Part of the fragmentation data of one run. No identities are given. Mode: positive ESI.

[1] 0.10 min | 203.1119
    82.9995 <87>
    101.0097 <66>
    101.9456 <4>
    102.0908 <10>
    102.9545 <7>
    123.0771 <8>
    142.9823 <12>
    143.0237 <20>
    143.0547 <100>
    150.0987 <2>
    161.0948 <5>
    161.9599 <2>
    168.0669 <4>
    168.1072 <4>
    203.1100 <26>

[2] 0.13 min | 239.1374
    59.0468 <14>
    71.0204 <4>
    77.0385 <25>
    80.9420 <5>
    84.0758 <13>
    85.0792 <7>
    88.1064 <17>
    105.0285 <51>
    110.0215 <12>
    117.0863 <5>
    127.0480 <17>
    136.0789 <6>
    137.0644 <7>
    151.0822 <4>
    152.9081 <14>
    154.0738 <4>
    155.0353 <23>
    157.0867 <10>
    163.0663 <100>
    170.0783 <18>
    180.9706 <15>
    197.0870 <43>

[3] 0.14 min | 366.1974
    85.0391 <2>
    88.1136 <37>
    201.0458 <9>
    223.1090 <3>
    236.9327 <5>
    246.1106 <2>
    279.0924 <100>
    306.1595 <3>
    349.2205 <3>
    349.2904 <3>
    366.1969 <21>

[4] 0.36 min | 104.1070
    58.0650 <29>
    59.0722 <3>
    60.0803 <40>
    104.1032 <100>

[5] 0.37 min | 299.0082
    104.9924 <2>
    130.9395 <4>
    135.0021 <100>
    186.9975 <6>
    217.0060 <11>
    217.0407 <3>
    217.0817 <22>
    217.1248 <2>
    239.0154 <4>
    239.0880 <3>
    239.1075 <3>
    239.1493 <3>
    243.0649 <2>
    258.0844 <3>
    299.0104 <52>

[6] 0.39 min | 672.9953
    262.9818 <24>
    344.9827 <100>
    426.9760 <7>
    426.9935 <6>
    508.9896 <61>
    590.9386 <2>
    590.9939 <13>
    612.9309 <3>
    613.0315 <3>
    672.9919 <63>

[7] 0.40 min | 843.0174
    104.9935 <5>
    268.9981 <19>
    292.9592 <4>
    350.9994 <7>
    351.0245 <10>
    433.0069 <19>
    515.0034 <66>
    596.9832 <15>
    597.0160 <9>
    662.8745 <13>
    678.9910 <15>
    679.0187 <42>
    679.0392 <7>
    700.9102 <7>
    720.8885 <65>
    722.9041 <3>
    782.9046 <35>
    782.9323 <18>
    782.9583 <7>
    803.9376 <14>
    843.0064 <100>

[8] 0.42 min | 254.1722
    59.0508 <7>
    125.0351 <2>
    127.0873 <2>
    151.1016 <3>
    159.1071 <6>
    161.0954 <7>
    167.1507 <3>
    173.0975 <4>
    193.9176 <4>
    194.1154 <97>
    196.1623 <3>
    207.1528 <3>
    212.1145 <3>
    219.1336 <5>
    236.1590 <13>
    236.2086 <6>
    237.1709 <2>
    237.1803 <5>
    254.1729 <100>

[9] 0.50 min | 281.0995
    91.0551 <19>
    98.9762 <46>
    100.9786 <32>
    112.9281 <7>
    119.0468 <29>
    151.0313 <8>
    152.9104 <8>
    158.9069 <8>
    159.0306 <8>
    159.0669 <10>
    160.9869 <8>
    161.0003 <11>
    161.0119 <8>
    161.0268 <20>
    161.0394 <24>
    176.9777 <9>
    177.0509 <9>
    221.0531 <45>
    221.0889 <45>
    236.9337 <40>
    239.1478 <25>
    281.1010 <100>

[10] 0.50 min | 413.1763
    105.0700 <19>
    128.9532 <3>
    308.9565 <20>
    413.1749 <100>

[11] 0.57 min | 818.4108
    119.0859 <11>
    135.0804 <3>
    267.1209 <2>
    281.1384 <5>
    387.1790 <27>
    404.2055 <15>
    415.2100 <100>
    432.2366 <52>
    818.4094 <32>

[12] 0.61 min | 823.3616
    409.1612 <28>
    437.1927 <100>
    823.3602 <33>

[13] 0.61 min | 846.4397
    119.0856 <10>
    135.0808 <2>
    281.1382 <5>
    415.2106 <100>
    432.2362 <50>
    846.4332 <40>

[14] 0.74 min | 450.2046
    88.1128 <8>
    98.9831 <4>
    105.0694 <12>
    119.0852 <4>
    198.1142 <4>
    210.9479 <4>
    260.9040 <8>
    285.9859 <5>
    329.9537 <7>
    348.1745 <5>
    349.2010 <4>
    361.9650 <4>
    387.9676 <5>
    389.9176 <5>
    390.1140 <5>
    405.1428 <43>
    405.1893 <4>
    432.8852 <37>
    433.1700 <6>
    433.1985 <4>
    433.2134 <4>
    450.1998 <100>

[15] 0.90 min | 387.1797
    59.0624 <18>
    74.0959 <5>
    98.9799 <4>
    105.0706 <32>
    173.1247 <6>
    180.9776 <7>
    215.0265 <9>
    215.1401 <4>
    220.9579 <5>
    233.0397 <7>
    250.9984 <5>
    264.9484 <8>
    288.2544 <10>
    304.9698 <4>
    308.9328 <4>
    326.9084 <6>
    326.9796 <4>
    327.0192 <4>
    327.0779 <100>
    328.2145 <5>
    369.1239 <5>
    387.1832 <56>

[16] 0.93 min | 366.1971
    88.1135 <35>
    201.0444 <10>
    223.1092 <5>
    273.1252 <2>
    279.0918 <100>
    349.2997 <9>
    366.1961 <30>

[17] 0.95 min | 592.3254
    88.0742 <1>
    88.1125 <23>
    486.1697 <1>
    495.3779 <2>
    495.3939 <2>
    512.4174 <13>
    592.3282 <100>

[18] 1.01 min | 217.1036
    54.9902 <9>
    98.9753 <100>
    114.9212 <3>
    118.0884 <8>
    139.0087 <4>
    155.0705 <2>
    156.9357 <4>
    157.0168 <61>
    158.9796 <5>
    175.9926 <3>
    180.9799 <3>
    200.1000 <6>
    200.1990 <14>
    217.1035 <88>

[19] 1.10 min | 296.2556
    57.0726 <2>
    121.0298 <3>
    149.0229 <100>
    166.0077 <3>
    184.0172 <3>
    205.0849 <15>
    279.1588 <28>
    296.2559 <60>

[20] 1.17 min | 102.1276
    57.0722 <1>
    58.0652 <1>
    60.0479 <45>
    60.0844 <27>
    102.1296 <100>

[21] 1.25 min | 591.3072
    59.0634 <7>
    71.0866 <1>
    133.0864 <4>
    177.1109 <1>
    248.2065 <2>
    292.2358 <1>
    466.8694 <2>
    470.9265 <1>
    471.0139 <2>
    492.1676 <1>
    506.1207 <2>
    529.2697 <4>
    529.2969 <2>
    531.0419 <1>
    531.0720 <3>
    531.2113 <1>
    531.2347 <3>
    533.3594 <4>
    547.2729 <1>
    573.2357 <1>
    574.4008 <11>
    591.3067 <100>

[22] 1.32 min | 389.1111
    59.0631 <5>
    149.0430 <30>
    165.0443 <6>
    167.0591 <7>
    190.9983 <5>
    207.0320 <96>
    223.0626 <100>
    225.0497 <6>
    248.9868 <6>
    263.0214 <4>
    265.0231 <6>
    266.9966 <6>
    281.0526 <87>
    297.0829 <51>
    328.8639 <4>
    328.9272 <4>
    329.0086 <8>
    355.0682 <10>
    370.8618 <7>
    371.1065 <5>
    372.3182 <16>
    389.1139 <26>

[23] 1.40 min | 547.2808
    59.0625 <10>
    119.0866 <1>
    177.1132 <2>
    221.1304 <1>
    247.2088 <1>
    248.1968 <1>
    335.2521 <2>
    338.9728 <2>
    339.0030 <2>
    383.1456 <3>
    403.2303 <2>
    404.2397 <7>
    424.9568 <1>
    427.1331 <2>
    485.1229 <1>
    486.8903 <1>
    486.9308 <1>
    486.9882 <2>
    529.3709 <2>
    530.2758 <2>
    530.3779 <18>
    547.2791 <100>

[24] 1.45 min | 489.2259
    81.0344 <1>
    83.0890 <2>
    88.1140 <3>
    100.1113 <1>
    105.0727 <26>
    119.0521 <3>
    249.1145 <3>
    262.8658 <1>
    309.2110 <1>
    322.8813 <5>
    324.8702 <2>
    324.9936 <3>
    338.9827 <4>
    348.8793 <4>
    369.0115 <2>
    369.1620 <23>
    383.1468 <10>
    406.9840 <4>
    428.9160 <7>
    429.0622 <3>
    444.9992 <4>
    489.2264 <100>

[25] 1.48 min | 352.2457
    81.0199 <13>
    88.1132 <8>
    94.0254 <5>
    150.0905 <8>
    165.1109 <12>
    178.1194 <4>
    193.1464 <11>
    194.1169 <22>
    207.1593 <5>
    208.1272 <5>
    210.1130 <6>
    222.1514 <8>
    231.9214 <10>
    236.1618 <13>
    238.1502 <7>
    249.2171 <4>
    252.1559 <8>
    291.9734 <5>
    306.2454 <11>
    335.2795 <12>
    350.2375 <5>
    352.2466 <100>

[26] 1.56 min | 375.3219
    88.1149 <5>
    89.1180 <2>
    98.9743 <3>
    107.0856 <2>
    188.1239 <4>
    194.9147 <6>
    201.1043 <2>
    208.0841 <3>
    254.9310 <2>
    254.9511 <5>
    254.9761 <2>
    255.0600 <3>
    256.9648 <37>
    271.0172 <2>
    278.2069 <4>
    314.9156 <15>
    314.9395 <7>
    314.9755 <3>
    315.0099 <7>
    340.2557 <2>
    358.2339 <3>
    375.3218 <100>

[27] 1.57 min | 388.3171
    55.0590 <1>
    59.0633 <45>
    88.1134 <5>
    100.1174 <2>
    102.1282 <1>
    111.0429 <1>
    129.0554 <9>
    147.0656 <4>
    180.9759 <2>
    241.1788 <5>
    259.1864 <3>
    259.1979 <1>
    269.2451 <6>
    328.0130 <1>
    328.0816 <6>
    371.1013 <3>
    371.2021 <2>
    371.2247 <12>
    371.3166 <24>
    388.3185 <100>

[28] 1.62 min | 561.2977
    59.0629 <10>
    266.9983 <1>
    336.9130 <1>
    393.0446 <1>
    396.9169 <1>
    397.1609 <1>
    439.9350 <1>
    440.9555 <2>
    440.9911 <1>
    443.1707 <1>
    443.1930 <1>
    445.1324 <1>
    483.2202 <1>
    499.1937 <3>
    499.2219 <2>
    501.0921 <1>
    501.1146 <1>
    542.8604 <1>
    544.1716 <1>
    561.2934 <100>

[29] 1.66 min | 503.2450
    105.0707 <22>
    119.0855 <23>
    133.0679 <6>
    249.1125 <12>
    256.9650 <5>
    262.8847 <3>
    262.9822 <6>
    263.1184 <7>
    293.1019 <5>
    316.9507 <4>
    323.2028 <4>
    338.8625 <3>
    338.9649 <12>
    369.1664 <11>
    382.7979 <3>
    382.8994 <5>
    382.9335 <8>
    383.1837 <6>
    420.9749 <13>
    421.0200 <3>
    443.0011 <5>
    503.2399 <100>

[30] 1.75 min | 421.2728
    59.0657 <8>
    104.9907 <11>
    146.9789 <7>
    169.0248 <35>
    198.9574 <21>
    214.9533 <9>
    240.9834 <11>
    256.9679 <46>
    256.9999 <100>
    262.9838 <11>
    300.9041 <6>
    300.9868 <25>
    316.9319 <13>
    325.0425 <6>
    326.0408 <28>
    338.9650 <57>
    360.9753 <8>
    361.0129 <15>
    361.0509 <25>
    363.3013 <7>
    377.0057 <7>
    421.2716 <57>

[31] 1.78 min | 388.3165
    59.0630 <62>
    88.1129 <3>
    100.1120 <2>
    111.0427 <2>
    129.0543 <9>
    147.0640 <2>
    241.1798 <4>
    259.1915 <2>
    328.0772 <6>
    329.1877 <2>
    355.0690 <1>
    371.1296 <2>
    371.2250 <8>
    371.3148 <17>
    388.3164 <100>

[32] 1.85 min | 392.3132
    57.0744 <2>
    84.0834 <2>
    88.1146 <7>
    98.9751 <9>
    114.1381 <4>
    149.0243 <74>
    150.0268 <28>
    151.1120 <4>
    167.0350 <17>
    207.1588 <5>
    262.1744 <28>
    271.9415 <46>
    280.1683 <11>
    331.9999 <2>
    332.0179 <5>
    374.3021 <5>
    392.3135 <100>

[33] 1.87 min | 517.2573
    104.1080 <4>
    105.0689 <5>
    119.0870 <29>
    133.0636 <10>
    135.0625 <5>
    161.0291 <5>
    198.0725 <5>
    388.0131 <5>
    403.0411 <5>
    404.0369 <7>
    414.2659 <16>
    434.2565 <5>
    457.2730 <4>
    457.2942 <8>
    458.2787 <9>
    458.2912 <20>
    458.3089 <10>
    466.0367 <19>
    466.0587 <9>
    482.0782 <15>
    482.0980 <5>
    517.2573 <100>

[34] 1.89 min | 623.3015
    86.1028 <1>
    104.1090 <7>
    184.0723 <2>
    251.9550 <1>
    324.1873 <1>
    430.1622 <4>
    448.1837 <3>
    492.3459 <11>
    492.3730 <1>
    502.9930 <1>
    504.2024 <4>
    507.2500 <22>
    510.3542 <16>
    563.2130 <2>
    563.2744 <28>
    623.2975 <100>

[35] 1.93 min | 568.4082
    104.1077 <3>
    184.0732 <12>
    492.3436 <8>
    510.3544 <100>
    568.4073 <14>

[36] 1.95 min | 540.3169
    104.1031 <1>
    104.1071 <5>
    104.1125 <2>
    162.9456 <6>
    203.0023 <1>
    203.0154 <2>
    223.0699 <1>
    262.0700 <1>
    372.9736 <1>
    377.1763 <7>
    400.9937 <7>
    415.0273 <9>
    433.2087 <6>
    532.3341 <27>
    540.3177 <100>

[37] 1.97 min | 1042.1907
    104.1082 <2>
    473.2632 <27>
    474.2635 <3>
    524.3663 <2>
    532.3356 <100>
    533.3390 <19>
    1042.1840 <64>

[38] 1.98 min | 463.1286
    73.0460 <6>
    149.0429 <5>
    191.0026 <2>
    207.0337 <38>
    223.0648 <45>
    248.9858 <10>
    265.0168 <14>
    267.0003 <14>
    281.0525 <100>
    297.0836 <30>
    342.0096 <6>
    342.0266 <4>
    355.0699 <37>
    371.0950 <38>
    463.1319 <15>

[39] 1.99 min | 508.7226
    88.1179 <29>
    464.1222 <100>

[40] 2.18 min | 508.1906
    88.1146 <6>
    167.9941 <1>
    207.0333 <4>
    281.0495 <8>
    297.0772 <3>
    299.9681 <4>
    355.0733 <7>
    463.1295 <3>
    491.2903 <4>
    508.1836 <100>

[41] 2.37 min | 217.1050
    54.9896 <2>
    55.0585 <2>
    59.0634 <1>
    88.1105 <1>
    98.9762 <60>
    99.0138 <4>
    111.0411 <4>
    129.0655 <1>
    133.0784 <2>
    155.0738 <4>
    156.9289 <4>
    156.9800 <4>
    157.0188 <26>
    158.0146 <10>
    173.0789 <5>
    200.1326 <4>
    200.1676 <1>
    217.1053 <100>

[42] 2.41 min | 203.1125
    55.0572 <3>
    82.9978 <100>
    101.0079 <61>
    101.9497 <11>
    102.0898 <6>
    102.9512 <9>
    128.9546 <9>
    129.0725 <10>
    143.0161 <34>
    143.0558 <94>
    161.1041 <14>
    185.0542 <6>

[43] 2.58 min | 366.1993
    88.1135 <40>
    101.0611 <3>
    201.0437 <11>
    279.0923 <100>
    349.1714 <4>
    349.1978 <5>
    349.2915 <3>
    366.2036 <22>

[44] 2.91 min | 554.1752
    73.0486 <2>
    207.0320 <12>
    223.0631 <28>
    266.9982 <23>
    281.0510 <25>
    297.0825 <5>
    341.0170 <4>
    355.0701 <76>
    371.1016 <100>
    445.1212 <3>
    519.1386 <5>
    537.1486 <9>
    554.1758 <27>

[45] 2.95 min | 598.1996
    59.0628 <13>
    60.0656 <3>
    341.0012 <3>
    415.1340 <2>
    417.8603 <2>
    447.9176 <3>
    475.9207 <3>
    537.9401 <2>
    538.2216 <4>
    563.1353 <1>
    598.2046 <100>

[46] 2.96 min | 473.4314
    88.0781 <6>
    88.1133 <95>
    413.2686 <8>
    473.4295 <100>

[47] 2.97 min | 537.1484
    73.0499 <4>
    147.0643 <2>
    207.0341 <16>
    223.0630 <31>
    266.9998 <33>
    281.0541 <27>
    282.0587 <4>
    292.8880 <2>
    297.0790 <4>
    297.0938 <3>
    308.8400 <3>
    355.0706 <86>
    371.1022 <100>
    372.9474 <7>
    396.8641 <5>
    429.0944 <5>
    476.9695 <4>
    503.0966 <4>
    519.1293 <10>

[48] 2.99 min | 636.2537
    55.0557 <1>
    83.0878 <2>
    100.1124 <26>
    197.0765 <1>
    223.0633 <1>
    355.0688 <1>
    371.1076 <2>
    384.9552 <3>
    446.9696 <2>
    463.0025 <4>
    525.0162 <10>
    541.0422 <10>
    576.0864 <2>
    601.0821 <1>
    636.2552 <100>

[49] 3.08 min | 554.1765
    207.0318 <11>
    223.0622 <29>
    266.9988 <19>
    281.0510 <27>
    297.0832 <7>
    341.0224 <4>
    355.0695 <75>
    371.1014 <100>
    429.0831 <3>
    445.1287 <4>
    494.2370 <3>
    503.1088 <2>
    519.1294 <3>
    519.1456 <3>
    537.1472 <8>
    554.1738 <25>

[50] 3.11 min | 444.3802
    59.0629 <9>
    83.0860 <5>
    100.1130 <73>
    185.1126 <3>
    309.2097 <36>
    310.2134 <100>
    311.2977 <5>
    315.1845 <5>
    323.2251 <4>
    324.2302 <8>
    328.2317 <3>
    384.2492 <21>
    399.2444 <3>
    427.3005 <10>
    427.3765 <3>

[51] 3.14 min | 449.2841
    59.0632 <15>
    104.9931 <9>
    315.2188 <2>
    315.2261 <5>
    356.0787 <5>
    367.2831 <100>
    371.1072 <4>
    372.0983 <5>
    389.2594 <25>
    449.2836 <64>

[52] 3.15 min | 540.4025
    73.0436 <2>
    88.1135 <32>
    309.2132 <2>
    310.2209 <2>
    327.1918 <5>
    327.2895 <4>
    349.2600 <3>
    367.2861 <9>
    368.2727 <3>
    400.9785 <15>
    406.1724 <11>
    415.0254 <3>
    420.2345 <3>
    462.2194 <3>
    480.2247 <89>
    480.2635 <2>
    489.0443 <2>
    505.0729 <11>
    505.0957 <4>
    522.4245 <2>
    523.3879 <3>
    540.4056 <100>

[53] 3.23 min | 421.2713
    59.0595 <2>
    88.1120 <8>
    113.0009 <31>
    154.9309 <3>
    169.0272 <79>
    256.9686 <7>
    257.0013 <23>
    257.0392 <6>
    298.9196 <6>
    300.9930 <17>
    326.0372 <5>
    338.9690 <17>
    339.1525 <3>
    344.0471 <2>
    421.2751 <100>

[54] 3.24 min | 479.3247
    59.0627 <18>
    88.1123 <100>
    89.1158 <23>
    309.2135 <3>
    358.9539 <3>
    419.0173 <2>
    479.3228 <72>

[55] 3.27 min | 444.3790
    59.0623 <36>
    217.9604 <2>
    323.9625 <1>
    427.3074 <2>
    427.3827 <2>
    444.3801 <100>

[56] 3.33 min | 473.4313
    88.1128 <48>
    301.1396 <4>
    413.2655 <100>
    414.2663 <2>
    473.4305 <54>

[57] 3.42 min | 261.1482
    59.0658 <14>
    98.9723 <100>
    99.9799 <37>
    140.0036 <32>
    141.0389 <43>
    157.0175 <46>
    201.0014 <91>
    201.0324 <13>
    201.0684 <78>
    201.1004 <13>
    261.1475 <59>

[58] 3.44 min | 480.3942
    88.1134 <84>
    89.1168 <26>
    90.1189 <2>
    281.0541 <2>
    355.0648 <3>
    420.2117 <2>
    480.3978 <100>

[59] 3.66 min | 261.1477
    82.9965 <4>
    83.0035 <13>
    88.0764 <9>
    88.1125 <5>
    88.1221 <14>
    98.9786 <65>
    99.9808 <29>
    115.9661 <5>
    139.0079 <47>
    139.9985 <9>
    140.9658 <17>
    141.0027 <6>
    141.0414 <100>
    142.0336 <6>
    160.0419 <30>
    174.1120 <25>
    201.0333 <14>
    201.1024 <23>
    244.1572 <15>

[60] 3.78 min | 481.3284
    88.1130 <6>
    89.1164 <3>
    257.0027 <3>
    271.2634 <3>
    327.2890 <100>
    421.2713 <5>
    481.3260 <19>

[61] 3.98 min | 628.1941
    73.0486 <2>
    207.0323 <8>
    223.0636 <24>
    241.0723 <3>
    266.9994 <21>
    281.0508 <20>
    297.0823 <8>
    341.0176 <19>
    355.0701 <93>
    371.1012 <100>
    389.1073 <3>
    429.0892 <16>
    445.1200 <27>
    593.1578 <9>
    611.1680 <5>
    628.1936 <69>

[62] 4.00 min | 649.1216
    135.0612 <6>
    136.0626 <5>
    401.9808 <6>
    463.9923 <6>
    464.8846 <7>
    466.9100 <8>
    476.0092 <25>
    480.8657 <6>
    526.8610 <6>
    538.0274 <10>
    554.0438 <11>
    562.4185 <9>
    586.8494 <7>
    588.8205 <4>
    588.8843 <8>
    589.0020 <8>
    589.0808 <5>
    589.2178 <4>
    604.8903 <8>
    614.0741 <11>
    614.0923 <9>
    649.1191 <100>

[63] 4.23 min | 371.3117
    57.0745 <7>
    59.0627 <73>
    71.0893 <6>
    83.0485 <3>
    88.1131 <21>
    100.1129 <4>
    101.0607 <19>
    102.1281 <4>
    111.0449 <34>
    123.0767 <4>
    128.9532 <3>
    129.0545 <100>
    147.0655 <22>
    241.1797 <34>
    259.1927 <37>
    267.0016 <6>
    267.0116 <4>
    268.2660 <7>
    310.9455 <3>
    311.0152 <6>
    355.0680 <12>
    355.0819 <5>

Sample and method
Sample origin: Rattus norvegicus
Sample: material: lipid standards; method: RP LC-QTOF
Project: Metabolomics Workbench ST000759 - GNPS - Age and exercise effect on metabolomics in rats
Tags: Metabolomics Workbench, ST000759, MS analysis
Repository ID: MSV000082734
